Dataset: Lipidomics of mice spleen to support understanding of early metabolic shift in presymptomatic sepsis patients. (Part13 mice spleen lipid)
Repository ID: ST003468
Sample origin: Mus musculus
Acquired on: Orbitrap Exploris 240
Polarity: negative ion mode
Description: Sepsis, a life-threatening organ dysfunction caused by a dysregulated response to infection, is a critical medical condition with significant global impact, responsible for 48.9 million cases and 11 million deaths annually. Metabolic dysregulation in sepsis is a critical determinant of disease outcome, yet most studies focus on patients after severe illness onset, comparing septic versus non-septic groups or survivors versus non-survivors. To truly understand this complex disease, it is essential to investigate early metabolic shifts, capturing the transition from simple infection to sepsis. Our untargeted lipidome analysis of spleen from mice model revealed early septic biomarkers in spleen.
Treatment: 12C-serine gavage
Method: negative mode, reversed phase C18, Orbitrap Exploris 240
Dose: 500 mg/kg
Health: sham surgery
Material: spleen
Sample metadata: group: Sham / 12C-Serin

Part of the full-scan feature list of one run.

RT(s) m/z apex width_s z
810 1092.058 1.3e6 4 1
810 893.155 1.1e6 3 1
810 1090.059 1.1e6 4 1
810 804.106 9.1e5 4 -
810 805.103 9.9e5 3 -
810 1110.117 9.2e5 4 1
812 780.590 1.8e6 4 1
812 951.233 2.1e7 4 1
812 1019.221 4.9e6 3 1
812 941.205 3.2e6 3 1
812 815.178 1.7e6 4 1
812 905.228 1.5e6 4 1
812 743.139 9.7e5 4 1
812 1042.121 9.1e5 3 1
814 1120.143 1.4e6 3 1
814 728.559 1.4e6 6 1
814 1109.250 1.5e6 3 1
815 965.195 2.7e7 4 1
815 875.144 1.0e7 4 1
815 803.105 1.7e6 4 -
815 804.106 1.4e6 4 -
815 893.155 1.3e6 4 -
815 805.104 1.3e6 4 1
815 894.156 1.2e6 4 1
816 1011.200 6.2e6 4 1
816 202.079 4.5e6 6 1
816 778.575 2.3e6 5 1
816 993.649 1.1e6 5 1
817 1173.290 7.5e7 3 1
817 857.674 2.9e7 4 1
817 239.060 2.4e7 3 -
817 223.028 2.2e7 3 -
817 313.078 1.0e7 3 1
817 1165.260 5.6e6 4 1
817 1243.262 4.7e6 5 1
817 925.662 4.1e6 5 1
817 1163.263 3.9e6 3 1
817 1241.276 2.9e6 3 1
817 240.058 2.9e6 3 -
817 224.027 2.7e6 3 1
817 1190.282 2.5e6 4 1
817 241.056 2.2e6 3 -
817 225.025 2.1e6 3 -
817 387.097 2.0e6 3 -
817 297.047 2.0e6 3 1
817 203.087 1.3e6 7 -
817 987.632 1.0e6 5 1
818 1175.182 1.9e6 9 1
818 847.645 1.2e6 5 1
818 1199.286 1.1e6 3 1
818 822.600 1.1e6 4 1
818 831.659 6.4e6 5 1
818 1177.179 2.6e6 6 1
818 1272.207 1.6e6 5 1
818 1087.128 1.3e6 6 1
818 1085.128 1.1e6 4 1
819 815.178 5.7e6 4 1
819 743.139 4.0e6 4 1
819 1264.177 2.4e6 6 1
819 1262.179 1.5e6 6 1
819 1254.148 1.2e6 5 1
819 899.646 1.1e6 5 1
819 593.122 9.2e5 4 1
819 1115.211 7.8e6 7 1
819 1025.161 4.9e6 8 1
819 1229.204 1.1e6 6 1
820 1153.187 8.7e5 5 1
821 206.973 1.3e6 18 -
826 1019.221 3.0e6 5 1
826 968.225 1.7e6 5 1
826 639.128 1.4e6 4 1
827 815.178 6.9e6 4 1
827 593.122 4.0e6 4 1
827 905.228 3.8e6 4 1
827 941.204 2.5e6 4 1
827 743.139 1.4e6 4 1
827 1217.134 9.8e5 4 1
830 638.573 1.2e6 3 1
831 854.672 9.0e6 3 1
831 844.643 2.4e6 4 1
831 922.659 2.3e6 3 1
831 1055.245 1.7e6 3 1
831 871.662 1.1e6 3 1
831 1171.237 1.1e6 3 1
831 1169.237 1.1e6 3 -
831 1235.144 1.1e6 3 1
831 859.690 1.0e6 5 1
831 1093.220 9.9e5 3 1
831 965.195 3.9e6 3 1
831 875.144 1.2e6 3 1
832 527.447 1.1e6 4 1
833 828.656 3.0e6 4 1
833 818.627 9.4e5 4 1
833 758.591 1.5e6 3 1
834 680.575 2.9e6 3 1
834 707.594 2.3e6 3 1
835 690.604 9.1e6 4 1
835 1338.195 2.0e6 5 -
835 1326.169 1.3e6 6 1
835 1336.197 1.3e6 5 1
835 1331.164 1.1e6 6 1
836 223.028 1.2e7 3 -
836 743.139 7.6e6 3 1
836 965.194 6.1e6 3 1
836 1055.244 5.5e6 3 1
836 202.079 3.9e6 3 1
836 1317.278 3.2e6 5 1
836 1264.297 2.1e6 4 1
836 875.144 1.3e6 5 1
836 203.087 1.2e6 3 -
837 1247.308 4.1e7 3 1
837 313.078 8.3e6 3 1
837 239.060 7.5e6 3 -
837 1026.161 4.5e6 4 1
837 1025.161 4.1e6 4 -
837 1237.279 3.6e6 4 1
837 297.047 1.8e6 3 1
837 224.027 1.5e6 3 -
837 387.097 1.3e6 3 1
837 1315.295 1.3e6 5 1
837 240.059 1.0e6 3 -
837 225.025 1.0e6 3 -
837 1115.211 8.1e6 4 1
837 845.675 2.0e6 5 1
837 1339.195 1.6e6 6 1
837 567.088 1.5e6 3 1
840 1194.161 1.1e6 3 1
842 461.116 1.4e6 3 1
842 1157.167 1.4e6 7 1
842 1055.245 4.3e6 4 1
842 1085.128 1.7e6 5 1
843 1169.237 1.8e6 5 1
843 1093.220 1.5e6 5 1
843 1091.221 1.1e6 5 1
844 745.137 1.7e6 5 1
848 1025.161 2.8e6 6 1
848 1118.210 1.8e6 6 1
849 842.672 1.3e6 4 1
850 1086.129 1.2e6 4 1
850 1085.128 1.1e6 4 -
850 1205.261 1.1e6 10 1
852 1402.185 1.6e6 5 1
852 1338.318 2.0e6 4 1
852 224.027 1.4e6 4 1
852 743.139 1.1e6 5 1
852 1414.218 1.0e6 6 -
852 1400.183 9.0e5 5 1
853 1321.328 3.0e7 4 1
853 223.028 9.9e6 4 -
853 239.060 5.3e6 4 -
853 1313.298 4.7e6 4 1
853 313.078 4.7e6 4 1
853 1311.298 2.8e6 4 1
853 202.079 2.3e6 4 1
853 297.047 1.3e6 4 1
853 1389.314 1.2e6 5 1
853 225.025 1.1e6 3 -
853 927.678 1.0e6 5 1
853 387.097 1.0e6 4 1
854 859.690 5.2e6 5 1
854 1391.301 3.0e6 5 1
854 1410.216 1.1e6 6 1
856 1248.218 1.3e6 5 -
856 1159.167 1.0e6 5 1
857 1157.167 8.7e5 5 -
859 1268.175 1.1e6 4 1
863 692.619 1.9e7 4 1
863 682.591 6.8e6 4 1
863 709.609 5.0e6 4 1
863 760.607 3.6e6 3 1
863 705.597 1.1e6 5 1
865 856.687 3.8e6 4 1
865 666.604 2.6e6 4 1
865 846.659 1.1e6 4 1
865 656.575 9.4e5 3 1
865 924.674 9.1e5 4 1
867 1477.205 1.3e6 6 -
867 1485.235 9.0e5 5 1
867 1395.347 2.0e7 3 1
867 223.028 9.6e6 3 -
867 239.060 4.4e6 3 -
867 313.078 2.4e6 3 1
867 1385.319 2.1e6 3 1
867 1412.335 1.7e6 4 1
867 1219.133 1.2e6 9 1
867 224.027 1.2e6 3 1
867 225.025 1.1e6 3 -
868 1465.322 2.2e6 5 1
868 202.079 1.3e6 5 1
868 1250.217 1.1e6 32 -
869 1476.206 1.4e6 5 -
869 1478.203 1.2e6 5 1
874 1158.168 9.4e5 6 1
876 1342.198 1.1e6 4 1
880 680.619 1.2e6 3 1
881 1469.366 1.1e7 3 1
881 223.028 5.8e6 3 -
881 1461.336 2.7e6 3 1
881 239.060 2.4e6 3 -
881 313.078 1.4e6 3 1
